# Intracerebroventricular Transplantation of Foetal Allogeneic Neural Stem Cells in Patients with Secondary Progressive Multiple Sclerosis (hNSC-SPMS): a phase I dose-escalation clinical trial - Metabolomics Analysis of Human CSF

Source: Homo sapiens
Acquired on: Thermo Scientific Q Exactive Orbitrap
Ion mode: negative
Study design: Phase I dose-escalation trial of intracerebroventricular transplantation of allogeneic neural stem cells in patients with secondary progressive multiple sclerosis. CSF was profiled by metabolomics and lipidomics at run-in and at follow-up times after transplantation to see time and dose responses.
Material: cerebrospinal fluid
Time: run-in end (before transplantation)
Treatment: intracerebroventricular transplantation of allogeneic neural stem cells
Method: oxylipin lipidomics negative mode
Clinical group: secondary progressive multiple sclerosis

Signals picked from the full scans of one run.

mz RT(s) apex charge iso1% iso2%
409.2726 262 8.5e4 1 30 31
300.0254 262 2.8e5 - - -
301.0231 262 2.0e5 - - -
585.0986 262 1.0e5 1 56 33
575.0700 262 7.7e4 1 46 58
449.0613 262 5.4e4 - - -
226.0064 262 4.5e4 - - -
227.0040 262 3.1e4 - - -
367.0140 262 3.0e4 - - -
407.2570 263 1.1e5 - - -
345.0317 263 4.8e4 - - -
358.9930 264 2.6e5 - - -
301.0054 264 2.1e5 - - -
224.0314 264 1.8e5 - - -
632.0359 264 9.2e4 - - -
284.9739 264 6.0e4 - - -
357.0137 264 3.0e5 - - -
166.2624 264 3.0e5 - - -
153.0019 264 2.5e5 - - -
152.9670 264 2.2e5 - - -
179.0190 264 1.5e5 - - -
151.9872 264 1.5e5 - - -
136.9719 264 1.4e5 - - -
166.7748 264 1.3e5 - - -
140.0705 264 9.1e4 - - -
477.1287 264 8.8e4 - - -
150.4966 264 7.9e4 - - -
136.0466 264 7.6e4 - - -
163.3284 264 7.5e4 - - -
132.9762 264 6.9e4 - - -
165.5560 264 6.5e4 - - -
165.8155 264 2.1e5 - - -
169.0156 264 2.0e5 - - -
376.0416 264 2.0e5 - - -
168.0186 264 1.9e5 - - -
390.0942 264 1.8e5 - - -
193.0350 264 1.7e5 - - -
427.0681 264 1.6e5 - - -
166.8104 264 1.4e5 - - -
212.0452 264 1.2e5 - - -
164.5878 264 1.0e5 - - -
455.0721 264 9.8e4 - - -
213.0249 264 9.1e4 - - -
233.0154 264 7.9e4 - - -
101.9322 264 7.7e4 - - -
743.1410 264 7.5e4 - - -
315.0580 264 6.9e4 - - -
152.9840 264 6.1e4 - - -
155.0815 264 5.9e4 - - -
157.0972 264 5.2e4 - - -
505.0510 265 9.7e4 - - -
633.0363 265 6.4e4 - - -
143.0451 265 5.7e4 - - -
359.0109 265 5.3e4 - - -
119.9608 265 5.2e4 - - -
377.2728 265 2.8e5 - - -
233.0279 265 1.1e5 - - -
154.0862 265 6.2e4 - - -
118.9611 265 3.2e5 - - -
221.1542 265 2.5e5 1 17 -
311.2592 266 3.9e4 - - -
105.0444 266 2.7e4 - - -
240.0634 266 1.2e5 - - -
349.2357 266 6.6e4 - - -
487.0215 266 5.5e4 - - -
511.1161 266 3.4e4 - - -
250.1446 266 1.4e5 - - -
409.0213 266 6.1e4 - - -
499.0900 266 5.5e4 - - -
203.0593 266 5.5e4 - - -
167.0815 266 2.8e4 - - -
123.0550 267 5.5e4 - - -
159.8927 267 5.1e4 - - -
248.9602 267 4.7e4 - - -
178.0976 267 4.4e4 - - -
182.0812 267 3.7e4 - - -
377.0392 267 3.6e4 - - -
108.0440 267 3.2e4 - - -
645.0659 267 2.5e5 1 55 38
635.0368 267 1.3e5 1 54 64
583.4326 267 1.1e5 - - -
377.0211 267 9.2e4 - - -
524.0619 267 4.4e4 - - -
499.0718 267 3.7e4 - - -
498.0934 267 3.3e4 - - -
492.3539 267 2.2e4 - - -
152.0048 267 9.6e4 - - -
131.0337 267 4.2e4 - - -
159.9779 268 4.1e4 - - -
168.1020 268 3.7e4 - - -
226.9862 268 2.4e5 - - -
465.0547 268 2.1e5 - - -
301.0054 268 1.8e5 1 20 -
507.1388 268 1.5e5 - - -
180.9722 268 1.3e5 - - -
417.0703 268 1.3e5 - - -
244.9969 268 1.3e5 - - -
302.9851 268 1.2e5 - - -
570.0867 268 1.0e5 - - -
287.0442 268 9.7e4 - - -
